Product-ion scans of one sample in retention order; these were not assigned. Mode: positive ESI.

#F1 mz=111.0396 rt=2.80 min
79.013=40 / 79.097=8 / 88.023=100
91.026=12 / 93.888=4 / 97.028=29

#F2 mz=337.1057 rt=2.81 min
243.870=8 / 287.870=6 / 291.906=9
297.903=7 / 307.908=9 / 308.980=6
318.899=11 / 328.914=6 / 332.405=12
337.106=100

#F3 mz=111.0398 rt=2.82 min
79.020=100 / 97.030=74 / 99.011=35
99.093=9

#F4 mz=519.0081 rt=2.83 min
192.991=11 / 296.843=12 / 395.483=17
401.018=11 / 451.498=17 / 451.919=11
488.800=9 / 498.495=30 / 507.499=100
516.499=17

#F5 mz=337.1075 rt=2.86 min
252.011=9 / 288.891=10 / 294.917=9
295.915=9 / 299.908=10 / 300.892=11
308.913=23 / 314.377=9 / 328.897=10
337.103=100

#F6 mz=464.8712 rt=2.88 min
314.856=33 / 332.858=41 / 356.817=44
368.886=41 / 392.840=31 / 410.848=51
428.859=78 / 446.862=100 / 447.875=29
464.878=77

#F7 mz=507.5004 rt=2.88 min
342.919=12 / 354.840=18 / 386.474=17
390.349=12 / 394.849=15 / 453.816=14
470.810=14 / 496.456=16 / 498.490=43
507.500=100

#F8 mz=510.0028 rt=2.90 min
95.012=21 / 250.915=20 / 332.867=19
433.940=18 / 454.934=25 / 489.821=24
498.492=91 / 499.001=21 / 507.494=100
507.998=75

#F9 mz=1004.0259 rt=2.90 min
157.042=9 / 666.694=9 / 717.639=12
720.032=8 / 870.340=12 / 874.587=9
911.666=9 / 943.767=8 / 943.991=100
944.996=11

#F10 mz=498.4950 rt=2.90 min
257.139=79 / 319.910=88 / 320.825=97
358.152=100 / 424.468=84 / 434.997=81
437.386=89 / 446.904=94 / 478.826=95
490.292=76

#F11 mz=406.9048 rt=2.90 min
232.937=52 / 233.905=53 / 241.940=71
319.935=55 / 365.851=50 / 366.379=50
368.889=66 / 370.880=100 / 380.847=58
388.889=66

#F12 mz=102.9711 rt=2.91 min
79.018=47 / 79.039=4 / 84.959=100
88.022=39 / 97.031=23 / 102.970=39

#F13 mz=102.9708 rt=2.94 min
84.961=100 / 88.023=60 / 90.021=10
93.025=12 / 97.029=27 / 98.036=7
100.035=13 / 102.973=34

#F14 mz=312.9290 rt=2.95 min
149.054=26 / 212.855=27 / 218.897=25
258.895=21 / 267.059=32 / 276.910=72
287.882=29 / 294.921=89 / 295.056=21
312.930=100

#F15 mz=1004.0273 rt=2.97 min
153.101=7 / 636.386=6 / 888.702=8
935.074=8 / 943.993=100 / 944.224=9
944.991=27 / 945.103=7 / 946.009=7
968.606=6

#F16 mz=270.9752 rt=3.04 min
157.929=16 / 198.931=26 / 207.102=27
216.938=42 / 231.930=31 / 234.953=45
235.052=14 / 244.909=15 / 251.979=18
252.960=100

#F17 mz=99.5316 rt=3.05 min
78.001=22 / 79.017=67 / 80.997=31
88.024=50 / 91.025=17 / 97.030=100

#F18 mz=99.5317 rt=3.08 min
88.024=100 / 88.075=5 / 91.026=24
95.090=20 / 97.029=36

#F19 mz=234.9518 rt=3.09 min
198.935=7 / 198.964=3 / 203.932=8
207.055=11 / 216.943=18 / 216.967=9
217.130=7 / 217.937=5 / 233.074=8
234.951=100

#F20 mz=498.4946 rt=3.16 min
250.913=85 / 260.978=87 / 319.933=73
332.905=87 / 336.827=67 / 391.923=70
393.348=82 / 422.185=100 / 434.837=73
443.805=65

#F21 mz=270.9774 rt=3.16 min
174.899=29 / 198.926=32 / 208.885=19
216.940=61 / 226.895=23 / 230.930=34
234.952=92 / 235.951=28 / 236.951=24
252.960=100

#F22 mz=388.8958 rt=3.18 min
256.882=41 / 294.322=31 / 314.846=47
329.891=32 / 335.998=32 / 350.872=37
352.869=100 / 368.883=57 / 372.898=35
386.883=31

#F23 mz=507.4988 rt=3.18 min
108.047=10 / 301.902=11 / 320.929=11
376.819=11 / 382.694=10 / 390.841=10
487.127=10 / 488.803=10 / 498.501=29
507.501=100

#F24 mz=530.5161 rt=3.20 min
95.017=29 / 312.967=24 / 414.914=21
434.810=24 / 442.979=21 / 447.814=29
456.157=30 / 492.867=29 / 507.503=100
520.029=25

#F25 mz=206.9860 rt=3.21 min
125.985=27 / 138.992=27 / 143.996=61
144.965=20 / 162.008=100 / 162.044=19
162.088=13 / 165.086=13 / 185.023=14
188.974=27

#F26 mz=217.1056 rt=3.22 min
106.991=6 / 160.989=3 / 172.963=9
174.972=6 / 175.955=8 / 193.036=6
198.984=4 / 199.994=7 / 217.105=100

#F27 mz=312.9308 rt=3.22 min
85.098=34 / 226.894=26 / 244.907=32
258.900=74 / 258.937=30 / 276.905=100
294.924=43 / 296.909=39 / 299.901=58
302.882=29

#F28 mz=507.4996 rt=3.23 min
338.897=18 / 453.952=18 / 454.791=16
486.795=24 / 487.152=23 / 488.810=17
498.494=86 / 498.579=19 / 498.667=21
507.499=100

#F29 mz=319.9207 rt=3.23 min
206.886=31 / 221.923=35 / 233.904=57
233.937=33 / 241.941=100 / 242.907=32
243.899=34 / 282.896=32 / 300.919=52
301.846=34

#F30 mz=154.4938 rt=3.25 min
113.965=29 / 116.946=47 / 133.976=51
142.988=100

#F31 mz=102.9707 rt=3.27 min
84.961=33 / 88.025=14 / 89.018=44
91.027=50 / 97.027=38 / 98.011=8
100.033=76 / 102.970=100

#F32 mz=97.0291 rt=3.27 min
97.008=100 / 97.043=16

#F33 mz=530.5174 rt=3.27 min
193.947=52 / 234.956=38 / 236.074=38
294.309=49 / 352.800=51 / 396.853=48
421.509=53 / 495.129=45 / 498.486=63
507.498=100

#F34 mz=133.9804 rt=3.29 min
98.954=32 / 115.972=78 / 124.974=59
133.979=100

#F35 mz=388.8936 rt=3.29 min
208.886=23 / 294.924=24 / 310.919=45
334.859=30 / 342.221=28 / 352.867=31
368.893=24 / 369.870=30 / 370.877=100
386.888=23

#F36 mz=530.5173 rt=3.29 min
230.967=41 / 253.913=41 / 254.014=47
296.927=44 / 388.897=46 / 498.484=48
500.489=46 / 507.501=100 / 509.998=59
527.500=52

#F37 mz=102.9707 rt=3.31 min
84.961=100 / 88.024=68 / 94.989=15
97.028=14 / 100.032=13 / 102.971=32

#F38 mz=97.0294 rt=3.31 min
78.993=100

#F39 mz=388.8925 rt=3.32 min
270.159=22 / 290.908=22 / 314.856=39
316.866=29 / 334.860=34 / 353.874=29
357.871=34 / 370.890=41 / 386.903=24
388.895=100

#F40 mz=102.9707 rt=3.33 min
84.960=100 / 88.022=12 / 91.983=5
97.027=16 / 102.969=39

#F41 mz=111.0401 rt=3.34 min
79.018=26 / 84.966=9 / 88.023=100
97.031=13 / 99.015=35 / 103.884=6

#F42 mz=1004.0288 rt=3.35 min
175.038=19 / 685.206=19 / 695.670=17
790.006=15 / 801.195=16 / 804.422=15
824.580=16 / 943.992=100 / 945.004=28
945.590=15

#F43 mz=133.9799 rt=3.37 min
97.956=30 / 115.970=28 / 125.472=26
133.979=100

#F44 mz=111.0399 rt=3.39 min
87.004=87 / 100.002=21 / 100.030=100

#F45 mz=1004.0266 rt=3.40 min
84.920=14 / 652.646=8 / 780.787=8
827.280=8 / 834.199=12 / 866.924=10
875.340=9 / 942.599=7 / 943.981=100
945.031=19

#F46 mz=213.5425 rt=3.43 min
143.039=18 / 152.041=19 / 184.024=11
193.027=54 / 200.944=13 / 202.033=100
203.033=13 / 204.037=12 / 211.035=11
212.032=33

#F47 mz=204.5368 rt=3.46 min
108.043=54 / 143.034=100 / 156.010=41
161.995=53 / 164.946=56 / 191.942=90
193.024=78 / 194.022=87 / 202.033=74
202.047=75

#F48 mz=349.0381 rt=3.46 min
231.932=40 / 252.913=35 / 276.940=36
291.866=51 / 292.847=39 / 294.966=41
298.879=37 / 300.915=41 / 311.889=58
349.038=100

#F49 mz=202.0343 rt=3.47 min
166.960=51 / 173.926=46 / 182.988=36
184.972=100 / 195.992=22 / 200.236=42

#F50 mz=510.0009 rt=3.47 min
348.987=27 / 349.044=29 / 410.863=27
454.821=30 / 458.953=30 / 490.851=30
498.493=97 / 498.995=45 / 507.507=100
507.909=35

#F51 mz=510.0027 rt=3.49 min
248.910=27 / 250.919=39 / 332.867=26
377.977=27 / 433.952=35 / 460.513=25
498.493=100 / 507.502=88 / 507.816=26
507.996=46

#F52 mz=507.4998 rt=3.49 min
366.448=35 / 374.816=24 / 395.484=33
442.493=27 / 451.486=24 / 498.500=100
498.659=44 / 498.996=45 / 499.222=27
507.506=61

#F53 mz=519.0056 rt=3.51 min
302.930=15 / 339.974=14 / 395.484=12
404.498=15 / 433.942=15 / 453.944=14
454.935=16 / 498.489=73 / 507.500=100
510.510=17

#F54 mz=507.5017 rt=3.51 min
319.947=17 / 336.857=16 / 350.904=20
353.138=19 / 390.856=23 / 498.499=78
498.539=18 / 498.655=20 / 498.997=19
507.500=100

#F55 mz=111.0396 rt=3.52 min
79.016=17 / 87.005=17 / 88.024=100
89.117=6 / 91.026=24 / 97.028=72
100.031=6 / 109.037=20

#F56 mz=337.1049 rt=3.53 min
194.903=14 / 254.875=12 / 284.871=17
308.910=16 / 313.075=12 / 315.925=13
319.066=13 / 320.857=11 / 335.214=31
337.106=100

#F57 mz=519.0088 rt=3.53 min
358.386=10 / 425.835=9 / 442.481=11
449.830=10 / 483.294=8 / 498.491=34
507.499=100 / 508.002=19 / 509.473=9
516.488=12

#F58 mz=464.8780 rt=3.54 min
283.904=20 / 314.855=27 / 332.864=26
368.886=36 / 392.828=59 / 410.836=36
428.844=100 / 446.874=28 / 447.850=19
464.878=53

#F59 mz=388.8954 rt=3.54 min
316.849=48 / 332.867=50 / 334.858=34
350.873=58 / 352.888=32 / 354.870=33
355.887=30 / 370.883=66 / 386.896=68
388.892=100

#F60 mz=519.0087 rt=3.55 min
228.917=14 / 250.923=13 / 352.130=11
397.779=12 / 429.888=14 / 466.990=12
498.497=25 / 499.490=12 / 507.499=100
508.000=42

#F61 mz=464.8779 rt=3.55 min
314.861=37 / 350.875=40 / 356.820=30
359.860=37 / 370.835=27 / 374.824=44
429.850=30 / 446.866=67 / 447.862=42
464.873=100

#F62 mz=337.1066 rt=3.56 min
213.879=9 / 241.025=8 / 252.875=8
260.916=11 / 294.927=8 / 300.893=8
306.896=14 / 310.913=8 / 335.224=11
337.103=100

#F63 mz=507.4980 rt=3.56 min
321.935=17 / 368.145=12 / 383.811=12
395.484=17 / 400.375=12 / 437.504=13
488.811=12 / 498.488=51 / 499.490=18
507.497=100

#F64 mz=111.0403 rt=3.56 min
77.999=37 / 87.010=38 / 88.023=100
96.008=34 / 97.032=21 / 108.023=40

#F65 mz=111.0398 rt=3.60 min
79.017=35 / 88.025=88 / 91.029=9
97.026=43 / 99.012=77 / 100.032=100
102.076=8 / 106.076=7

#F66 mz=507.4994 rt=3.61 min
304.864=12 / 390.846=12 / 434.777=13
451.499=23 / 469.491=11 / 475.481=12
480.493=11 / 492.318=13 / 498.494=27
507.499=100

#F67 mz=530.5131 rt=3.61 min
336.885=40 / 367.361=27 / 384.863=28
401.438=41 / 406.376=29 / 409.808=30
430.785=29 / 486.804=38 / 507.493=100
519.502=37

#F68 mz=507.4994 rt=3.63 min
342.918=10 / 370.878=11 / 380.817=10
393.361=10 / 433.935=12 / 452.798=11
454.943=12 / 498.487=43 / 499.322=9
507.494=100

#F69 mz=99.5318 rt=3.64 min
78.000=11 / 78.996=11 / 79.021=38
88.023=100 / 97.028=43

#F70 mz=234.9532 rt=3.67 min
155.923=11 / 173.035=11 / 178.076=11
189.085=13 / 198.039=12 / 198.930=15
209.953=11 / 216.940=16 / 225.097=15
234.950=100

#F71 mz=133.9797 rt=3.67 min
97.958=17 / 124.976=20 / 126.083=12
133.981=100

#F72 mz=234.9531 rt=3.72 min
185.935=9 / 192.940=8 / 193.940=8
198.933=19 / 199.931=11 / 202.938=12
207.057=10 / 216.940=17 / 217.941=13
234.952=100

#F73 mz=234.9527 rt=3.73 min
184.937=13 / 194.992=11 / 198.934=22
202.953=21 / 203.952=15 / 208.923=10
211.960=22 / 216.941=23 / 229.956=12
234.951=100

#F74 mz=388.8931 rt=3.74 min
274.896=48 / 296.845=31 / 314.858=31
332.870=32 / 350.870=42 / 352.874=56
354.882=30 / 368.883=56 / 370.886=73
388.894=100

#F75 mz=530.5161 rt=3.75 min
253.912=34 / 418.221=22 / 449.866=24
462.797=25 / 484.268=25 / 492.838=26
493.454=21 / 498.489=100 / 499.498=21
507.492=46

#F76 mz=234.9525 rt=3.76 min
87.046=12 / 163.964=9 / 180.114=10
198.933=12 / 216.058=10 / 216.944=12
217.144=8 / 233.079=14 / 234.952=100

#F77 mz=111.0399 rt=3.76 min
74.976=47 / 87.005=100 / 88.020=41
90.020=16 / 92.115=28 / 99.024=48
100.033=42 / 109.040=40

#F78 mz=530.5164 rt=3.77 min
271.925=89 / 282.847=34 / 340.862=32
410.496=36 / 461.011=46 / 498.492=86
498.989=69 / 499.129=34 / 507.515=100
516.499=34

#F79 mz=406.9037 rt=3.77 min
232.930=38 / 305.864=32 / 314.859=31
332.860=49 / 368.878=34 / 382.897=35
388.886=100 / 390.890=31 / 397.852=33
400.393=29

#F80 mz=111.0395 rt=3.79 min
74.973=28 / 88.022=100 / 95.968=37
97.029=4 / 99.010=51

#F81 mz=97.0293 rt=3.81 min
78.997=100

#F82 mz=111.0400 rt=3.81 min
88.022=100 / 92.941=59 / 93.031=29
96.010=80 / 99.013=51 / 109.033=88

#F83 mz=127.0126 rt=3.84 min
84.959=100 / 89.960=20 / 102.970=75
107.952=28 / 115.003=33 / 127.012=42

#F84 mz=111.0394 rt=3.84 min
79.016=19 / 87.007=13 / 88.024=100
88.071=23 / 90.010=20 / 96.007=22
97.033=35 / 99.014=15 / 100.032=18

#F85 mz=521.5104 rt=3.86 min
247.929=16 / 301.913=14 / 323.892=12
442.479=14 / 498.492=29 / 498.997=34
501.408=13 / 507.499=100 / 507.994=53
509.492=16

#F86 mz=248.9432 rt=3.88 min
84.961=46 / 176.893=46 / 186.925=75
204.934=94 / 207.903=43 / 212.921=81
221.920=100 / 230.929=47 / 235.939=56
248.943=63

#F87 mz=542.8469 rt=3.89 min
311.911=20 / 429.352=17 / 441.411=18
456.140=18 / 486.453=19 / 498.489=100
507.499=83 / 507.994=28 / 510.003=24
510.507=18

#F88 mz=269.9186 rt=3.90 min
176.898=36 / 198.933=52 / 214.920=34
234.945=100 / 235.902=29 / 242.925=51
248.948=38 / 250.939=40 / 252.960=94
264.923=34

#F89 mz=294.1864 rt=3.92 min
119.097=11 / 143.087=7 / 204.097=7
251.917=8 / 259.973=9 / 271.930=8
276.935=18 / 280.111=7 / 292.157=9
294.185=100

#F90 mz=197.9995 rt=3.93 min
88.033=6 / 174.973=100

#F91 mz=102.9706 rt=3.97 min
84.959=100 / 88.024=47 / 97.027=46
102.970=27

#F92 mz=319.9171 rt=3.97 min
173.001=48 / 214.932=68 / 221.920=41
230.929=100 / 232.930=47 / 241.939=89
271.929=48 / 283.063=44 / 299.914=88
301.066=58

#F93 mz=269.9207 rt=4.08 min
176.895=29 / 200.947=41 / 206.886=57
216.940=47 / 224.105=36 / 234.949=98
241.935=41 / 248.946=45 / 252.965=100
269.919=41

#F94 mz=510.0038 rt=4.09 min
247.926=25 / 353.867=23 / 395.478=30
453.945=35 / 456.839=22 / 471.821=28
490.142=22 / 498.305=23 / 498.484=35
507.498=100

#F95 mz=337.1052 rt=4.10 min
240.899=16 / 261.870=12 / 272.890=13
292.882=14 / 308.911=21 / 319.897=18
320.898=12 / 327.881=21 / 329.887=13
337.106=100

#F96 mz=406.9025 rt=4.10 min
223.929=67 / 241.937=86 / 242.933=55
314.864=100 / 319.913=92 / 320.923=66
366.862=56 / 388.895=50 / 397.169=68
406.902=88

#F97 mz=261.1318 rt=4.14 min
136.029=7 / 184.939=1 / 188.917=7
197.155=6 / 241.002=6 / 242.930=9
261.132=100

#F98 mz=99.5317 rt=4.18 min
79.017=34 / 87.004=14 / 88.023=100
91.023=8 / 97.030=53 / 97.050=5

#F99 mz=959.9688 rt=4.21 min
582.985=5 / 649.689=4 / 710.803=6
757.678=4 / 798.038=4 / 810.580=3
851.653=5 / 941.623=4 / 958.022=5
959.966=100

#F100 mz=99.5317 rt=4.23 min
79.020=88 / 80.994=28 / 88.023=100
91.029=45 / 97.030=96

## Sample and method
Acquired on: maXis
Method: C18 reverse phase, ESI positive, maXis
Run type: pooled QC
Dataset: Shiseido skin samples
Repository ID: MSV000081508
